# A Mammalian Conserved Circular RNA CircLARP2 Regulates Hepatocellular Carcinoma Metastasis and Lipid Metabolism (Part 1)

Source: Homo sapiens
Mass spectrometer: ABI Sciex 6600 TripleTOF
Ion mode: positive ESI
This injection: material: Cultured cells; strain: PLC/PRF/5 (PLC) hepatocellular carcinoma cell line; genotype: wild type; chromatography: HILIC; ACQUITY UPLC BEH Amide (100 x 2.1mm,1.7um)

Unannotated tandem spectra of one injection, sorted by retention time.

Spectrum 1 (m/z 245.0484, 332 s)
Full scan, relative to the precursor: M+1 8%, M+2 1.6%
- 134.0178 (100)

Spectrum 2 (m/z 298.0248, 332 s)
- 124.9323 (5)
- 134.0194 (100)

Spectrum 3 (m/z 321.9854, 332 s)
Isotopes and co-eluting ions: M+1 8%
- 84.9613 (5)
- 128.9520 (100)
- 134.0129 (8)

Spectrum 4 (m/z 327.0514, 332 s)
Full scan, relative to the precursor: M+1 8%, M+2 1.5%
- 134.0194 (100)

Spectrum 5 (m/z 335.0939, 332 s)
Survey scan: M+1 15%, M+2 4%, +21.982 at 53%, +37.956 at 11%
- 134.0162 (50)
- 155.0258 (25)
- 203.0437 (75)
- 203.0657 (75)
- 317.0722 (100)
- 317.0947 (75)
- 317.1047 (25)

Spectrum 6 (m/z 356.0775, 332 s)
- 134.0178 (100)

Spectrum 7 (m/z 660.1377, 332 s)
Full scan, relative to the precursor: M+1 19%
- 134.0194 (5)
- 327.0507 (8)
- 356.0819 (100)
- 467.1000 (17)
- 549.1005 (6)
- 578.1320 (6)

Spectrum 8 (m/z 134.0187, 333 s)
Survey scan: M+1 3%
- 44.0465 (50)
- 68.0524 (100)

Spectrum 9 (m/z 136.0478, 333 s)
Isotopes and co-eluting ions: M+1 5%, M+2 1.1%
- 91.0494 (100)

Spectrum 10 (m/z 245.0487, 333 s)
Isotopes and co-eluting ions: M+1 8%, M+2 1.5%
- 134.0193 (100)

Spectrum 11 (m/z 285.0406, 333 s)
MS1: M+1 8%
- 62.9804 (40)
- 132.0049 (6)
- 134.0193 (100)
- 136.0409 (77)
- 154.0597 (12)
- 156.0000 (16)

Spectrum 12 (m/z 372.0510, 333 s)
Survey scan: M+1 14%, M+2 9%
- 134.0145 (25)
- 149.9881 (100)
- 150.0139 (5)
- 198.0171 (5)

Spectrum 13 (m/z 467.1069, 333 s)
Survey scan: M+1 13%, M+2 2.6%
- 134.0193 (100)
- 245.0476 (82)
- 356.0738 (48)

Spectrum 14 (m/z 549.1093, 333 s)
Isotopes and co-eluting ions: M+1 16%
- 128.9503 (6)
- 134.0193 (93)
- 176.0398 (9)
- 245.0498 (94)
- 309.0586 (6)
- 327.0403 (19)
- 354.0746 (6)
- 356.0764 (100)
- 420.0588 (16)
- 420.0963 (12)
- 438.0961 (6)
- 531.1226 (6)

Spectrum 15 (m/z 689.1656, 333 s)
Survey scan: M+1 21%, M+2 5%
- 134.0161 (5)
- 356.0764 (100)
- 467.1088 (24)
- 578.1316 (32)
- 689.1697 (5)

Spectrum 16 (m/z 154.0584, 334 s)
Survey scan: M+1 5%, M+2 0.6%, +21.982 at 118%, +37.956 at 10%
- 136.0491 (100)

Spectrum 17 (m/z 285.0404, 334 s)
- 62.9827 (4)
- 134.0178 (14)
- 136.0475 (100)
- 154.0597 (12)

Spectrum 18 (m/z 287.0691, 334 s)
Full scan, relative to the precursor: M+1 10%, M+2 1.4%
- 86.9913 (12)
- 134.0194 (100)
- 136.0442 (5)
- 158.0303 (26)
- 176.0454 (77)

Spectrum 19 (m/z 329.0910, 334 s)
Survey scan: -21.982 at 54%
- 62.9805 (7)
- 86.9900 (6)
- 134.0210 (73)
- 158.0285 (16)
- 176.0361 (100)

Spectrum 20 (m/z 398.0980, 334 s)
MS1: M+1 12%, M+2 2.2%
- 134.0178 (30)
- 176.0417 (100)
- 287.0751 (8)

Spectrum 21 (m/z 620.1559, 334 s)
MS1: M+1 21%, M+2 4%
- 134.0161 (9)
- 176.0361 (12)
- 176.0492 (5)
- 245.0499 (7)
- 245.0609 (5)
- 287.0632 (35)
- 356.0766 (27)
- 398.0968 (100)
- 509.1264 (10)

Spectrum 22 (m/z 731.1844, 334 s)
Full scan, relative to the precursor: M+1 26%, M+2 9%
- 134.0178 (8)
- 287.0703 (25)
- 287.0894 (11)
- 356.0474 (6)
- 356.0898 (32)
- 356.1190 (6)
- 398.0996 (100)
- 467.1090 (8)
- 467.1394 (8)
- 482.1493 (6)
- 482.1770 (8)
- 509.1391 (50)
- 578.1386 (6)
- 620.1471 (64)
- 731.1820 (14)

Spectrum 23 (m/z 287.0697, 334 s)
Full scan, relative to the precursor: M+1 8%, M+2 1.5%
- 86.9939 (12)
- 134.0161 (100)
- 136.0475 (11)
- 158.0285 (17)
- 176.0361 (72)

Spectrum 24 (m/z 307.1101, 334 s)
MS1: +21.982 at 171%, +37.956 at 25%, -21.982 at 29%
- 86.9913 (15)
- 134.0178 (96)
- 136.0508 (10)
- 158.0285 (17)
- 176.0398 (100)

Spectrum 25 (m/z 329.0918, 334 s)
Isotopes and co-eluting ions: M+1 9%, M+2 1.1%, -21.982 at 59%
- 86.9939 (5)
- 134.0178 (52)
- 158.0321 (11)
- 176.0417 (100)

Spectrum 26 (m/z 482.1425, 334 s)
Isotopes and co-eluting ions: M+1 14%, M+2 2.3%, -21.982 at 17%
- 176.0417 (89)
- 329.0919 (100)

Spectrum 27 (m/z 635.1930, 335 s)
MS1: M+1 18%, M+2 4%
- 176.0361 (12)
- 329.0919 (96)
- 482.1431 (100)
- 635.1866 (6)

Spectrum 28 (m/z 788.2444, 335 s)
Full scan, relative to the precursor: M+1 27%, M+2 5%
- 329.0919 (13)
- 482.1369 (100)
- 635.2007 (12)
- 788.2554 (12)

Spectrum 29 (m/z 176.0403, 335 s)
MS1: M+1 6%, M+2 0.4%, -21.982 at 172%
- 62.9827 (100)
- 86.9939 (75)
- 134.0242 (75)
- 143.0050 (50)

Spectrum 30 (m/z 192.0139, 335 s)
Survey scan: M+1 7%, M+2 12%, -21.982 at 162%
- 134.0079 (100)

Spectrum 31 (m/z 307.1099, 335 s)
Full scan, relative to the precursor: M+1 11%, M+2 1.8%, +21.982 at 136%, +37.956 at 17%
- 86.9913 (15)
- 134.0193 (83)
- 136.0441 (7)
- 158.0320 (14)
- 176.0397 (100)

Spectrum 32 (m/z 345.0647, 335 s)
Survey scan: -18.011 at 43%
- 102.9758 (8)
- 134.0128 (24)
- 149.9984 (28)
- 158.0284 (8)
- 176.0341 (31)
- 176.0547 (8)
- 192.0085 (100)
- 192.0942 (8)

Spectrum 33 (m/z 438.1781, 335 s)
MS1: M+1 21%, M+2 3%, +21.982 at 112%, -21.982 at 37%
- 134.0177 (8)
- 176.0397 (100)

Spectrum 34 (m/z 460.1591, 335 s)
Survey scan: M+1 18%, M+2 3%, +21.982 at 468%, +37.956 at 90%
- 134.0193 (6)
- 176.0397 (100)
- 329.0867 (41)

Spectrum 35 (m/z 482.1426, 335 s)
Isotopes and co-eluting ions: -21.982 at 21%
- 176.0397 (94)
- 329.0892 (100)

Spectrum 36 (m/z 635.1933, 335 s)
- 176.0360 (13)
- 329.0892 (100)
- 482.1459 (97)
- 635.1898 (5)

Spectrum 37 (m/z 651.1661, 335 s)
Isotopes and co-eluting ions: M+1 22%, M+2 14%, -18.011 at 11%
- 176.0416 (5)
- 192.0105 (30)
- 329.0867 (40)
- 345.0605 (100)
- 482.1428 (59)
- 498.1079 (30)

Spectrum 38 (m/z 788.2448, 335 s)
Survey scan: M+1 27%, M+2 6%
- 329.0892 (11)
- 482.1428 (100)
- 635.1898 (11)

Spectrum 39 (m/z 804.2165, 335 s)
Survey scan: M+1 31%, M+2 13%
- 176.0323 (5)
- 192.0008 (5)
- 329.0994 (19)
- 345.0657 (21)
- 482.1243 (40)
- 482.1428 (58)
- 498.1173 (100)
- 635.1933 (19)
- 651.1300 (5)
- 651.1623 (13)
- 651.2197 (8)

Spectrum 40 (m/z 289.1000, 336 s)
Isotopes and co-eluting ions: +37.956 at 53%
- 90.0505 (35)
- 132.0775 (100)
- 134.0128 (21)
- 136.0195 (7)
- 143.0000 (7)
- 158.0249 (7)
- 158.0461 (7)
- 158.1150 (7)
- 176.0397 (28)

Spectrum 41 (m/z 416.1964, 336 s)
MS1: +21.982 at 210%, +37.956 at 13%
- 136.0458 (48)
- 154.0596 (100)

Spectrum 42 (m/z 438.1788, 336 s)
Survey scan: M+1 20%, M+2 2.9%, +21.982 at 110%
- 134.0210 (5)
- 176.0397 (100)

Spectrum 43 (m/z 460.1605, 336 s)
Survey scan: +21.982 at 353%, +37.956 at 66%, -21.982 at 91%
- 134.0161 (5)
- 176.0397 (100)
- 329.0918 (53)

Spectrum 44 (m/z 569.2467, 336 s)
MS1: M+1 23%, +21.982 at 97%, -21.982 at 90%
- 134.0161 (4)
- 154.0544 (8)
- 176.0397 (100)
- 285.1117 (4)
- 287.0702 (8)
- 289.0903 (12)
- 289.1071 (4)
- 307.1051 (96)
- 309.8991 (4)
- 329.0867 (33)
- 329.1045 (17)
- 330.0867 (4)
- 398.0994 (8)
- 398.1162 (4)
- 435.0484 (4)
- 460.1406 (8)
- 482.1181 (4)

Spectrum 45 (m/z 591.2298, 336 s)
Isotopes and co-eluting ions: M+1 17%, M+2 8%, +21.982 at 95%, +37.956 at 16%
- 136.0441 (5)
- 154.0666 (5)
- 176.0397 (8)
- 287.0702 (21)
- 287.0916 (5)
- 328.0652 (5)
- 329.0918 (100)
- 351.0534 (8)
- 351.0771 (35)
- 356.0658 (5)
- 398.0770 (17)
- 398.0938 (8)
- 398.1162 (10)
- 420.0876 (5)
- 444.0841 (5)
- 444.1049 (5)
- 460.1647 (5)
- 462.1140 (13)
- 556.1295 (8)
- 573.1317 (5)
- 573.1519 (8)

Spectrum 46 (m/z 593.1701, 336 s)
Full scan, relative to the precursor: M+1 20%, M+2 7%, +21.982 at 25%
- 176.0397 (18)
- 287.0678 (5)
- 329.0918 (100)
- 330.0816 (5)
- 369.0773 (5)
- 420.0674 (5)
- 440.1308 (25)
- 440.1603 (5)
- 482.1274 (43)

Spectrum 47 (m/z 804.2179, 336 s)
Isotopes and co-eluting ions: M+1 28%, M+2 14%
- 192.0105 (10)
- 329.0867 (12)
- 345.0578 (13)
- 482.1521 (51)
- 498.1173 (100)
- 635.2039 (18)
- 651.1694 (17)
- 804.2067 (30)

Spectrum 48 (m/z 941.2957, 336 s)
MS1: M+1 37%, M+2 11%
- 329.0943 (5)
- 482.1336 (7)
- 635.1933 (100)
- 788.2589 (12)
- 941.2948 (34)

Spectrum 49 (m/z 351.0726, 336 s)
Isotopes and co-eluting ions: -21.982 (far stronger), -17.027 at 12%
- 86.9951 (33)
- 104.9904 (92)
- 128.9487 (96)
- 131.9967 (33)
- 134.0160 (67)
- 136.0276 (17)
- 136.0489 (50)
- 154.0578 (100)
- 154.0683 (33)
- 155.9981 (17)
- 158.0319 (17)
- 176.0359 (67)
- 187.0003 (17)
- 198.0169 (83)
- 198.0288 (67)

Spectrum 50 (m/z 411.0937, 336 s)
- 128.9487 (9)
- 134.0143 (13)
- 136.0457 (4)
- 158.0283 (9)
- 174.0003 (4)
- 176.0378 (100)
- 329.0660 (9)
- 329.0890 (18)
- 329.1068 (4)

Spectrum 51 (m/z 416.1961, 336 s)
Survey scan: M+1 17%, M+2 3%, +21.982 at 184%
- 136.0473 (56)
- 154.0578 (100)

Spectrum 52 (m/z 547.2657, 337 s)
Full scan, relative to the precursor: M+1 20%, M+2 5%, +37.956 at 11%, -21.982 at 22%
- 136.0407 (6)
- 154.0578 (100)
- 176.0489 (4)
- 285.1209 (44)
- 436.0481 (4)

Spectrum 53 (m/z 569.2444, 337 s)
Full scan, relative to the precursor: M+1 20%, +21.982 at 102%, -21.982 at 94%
- 154.0613 (11)
- 176.0359 (64)
- 289.1044 (10)
- 307.1123 (100)
- 329.0788 (6)
- 398.0739 (10)

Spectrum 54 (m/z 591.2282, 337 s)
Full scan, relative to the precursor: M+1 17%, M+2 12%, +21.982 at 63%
- 154.0613 (7)
- 176.0434 (10)
- 287.0604 (13)
- 287.0795 (13)
- 329.0890 (100)
- 351.0795 (13)
- 356.0761 (7)
- 398.0879 (10)
- 398.0935 (16)
- 398.1244 (7)
- 440.1158 (7)
- 462.0805 (7)
- 462.1046 (10)
- 462.1258 (7)

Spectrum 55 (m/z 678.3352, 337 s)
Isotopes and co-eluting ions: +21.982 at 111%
- 154.0526 (25)
- 154.0683 (12)
- 263.1458 (8)
- 285.1328 (100)
- 329.0839 (12)
- 416.2024 (31)
- 482.1332 (8)
- 482.1487 (12)
- 498.1013 (8)

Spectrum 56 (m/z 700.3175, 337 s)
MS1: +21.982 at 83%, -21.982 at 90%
- 154.0438 (4)
- 154.0595 (8)
- 176.0359 (8)
- 285.1209 (8)
- 285.1494 (4)
- 289.0877 (4)
- 307.1074 (100)
- 329.0635 (4)
- 329.0813 (4)
- 329.1119 (4)
- 351.0768 (4)
- 435.0481 (8)
- 436.0540 (4)
- 438.1869 (64)
- 438.2340 (4)
- 460.1221 (4)
- 460.1553 (8)
- 460.1674 (4)
- 482.1147 (13)
- 482.1579 (4)
- 483.1427 (4)
- 700.3214 (13)

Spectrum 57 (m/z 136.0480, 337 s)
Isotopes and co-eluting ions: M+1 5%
- 109.0079 (100)

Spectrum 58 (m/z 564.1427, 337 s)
- 128.9518 (5)
- 136.0506 (5)
- 154.0613 (5)
- 170.0360 (15)
- 176.0359 (26)
- 287.0652 (5)
- 311.0800 (5)
- 329.0992 (100)
- 334.0427 (10)
- 351.0637 (10)
- 351.0847 (10)
- 393.0238 (15)
- 420.0700 (10)
- 435.0510 (5)
- 440.0981 (5)
- 440.1452 (10)
- 482.1394 (34)
- 546.1006 (5)

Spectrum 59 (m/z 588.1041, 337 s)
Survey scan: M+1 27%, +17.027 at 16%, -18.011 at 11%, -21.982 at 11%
- 128.9534 (13)
- 136.0440 (26)
- 154.0560 (39)
- 164.0267 (13)
- 170.0286 (13)
- 176.0415 (13)
- 285.1304 (26)
- 307.1024 (13)
- 329.0864 (26)
- 329.1042 (13)
- 345.0706 (13)
- 373.0507 (13)
- 373.0779 (13)
- 393.0321 (39)
- 417.0341 (13)
- 435.0481 (100)
- 435.0686 (76)
- 435.0920 (13)
- 482.1054 (13)
- 482.1363 (13)
- 482.1857 (13)
- 588.1073 (39)

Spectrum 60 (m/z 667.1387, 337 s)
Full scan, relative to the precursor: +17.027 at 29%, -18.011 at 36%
- 154.0665 (11)
- 176.0452 (32)
- 192.0104 (43)
- 207.9788 (11)
- 207.9909 (21)
- 329.0864 (54)
- 329.1093 (21)
- 345.0732 (83)
- 361.0439 (100)
- 435.0392 (11)
- 482.1425 (21)
- 482.1641 (11)
- 498.0824 (32)
- 498.1169 (90)
- 504.0968 (11)
- 514.0777 (11)
- 514.1064 (32)
- 543.0084 (11)
- 545.1094 (11)
- 546.0743 (11)
- 588.0869 (11)
- 635.1857 (11)

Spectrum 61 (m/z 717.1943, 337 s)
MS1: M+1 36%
- 176.0415 (6)
- 329.0941 (31)
- 482.1394 (100)
- 635.1999 (24)
- 635.2566 (6)

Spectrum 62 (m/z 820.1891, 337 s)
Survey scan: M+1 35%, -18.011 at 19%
- 154.0560 (9)
- 192.0181 (18)
- 285.1352 (9)
- 329.0711 (9)
- 329.0864 (9)
- 345.0654 (36)
- 361.0039 (9)
- 361.0359 (18)
- 361.0519 (18)
- 416.1766 (9)
- 438.2075 (9)
- 482.1116 (9)
- 482.1610 (27)
- 498.1169 (100)
- 498.1640 (18)
- 514.0745 (72)
- 514.1000 (45)
- 651.1224 (9)
- 651.1582 (45)
- 667.1149 (27)
- 667.1511 (18)

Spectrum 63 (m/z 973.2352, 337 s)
- 154.0630 (16)
- 170.0250 (16)
- 285.1304 (16)
- 345.0602 (32)
- 345.0732 (16)
- 361.0333 (16)
- 482.1116 (16)
- 482.1517 (32)
- 498.1138 (16)
- 591.2296 (16)
- 635.1822 (32)
- 635.2141 (16)
- 651.1080 (16)
- 651.1689 (100)
- 651.1833 (64)
- 667.1257 (80)
- 667.1802 (48)
- 667.2092 (16)
- 722.3091 (32)
- 722.3317 (16)
- 804.1942 (48)
- 804.2380 (32)
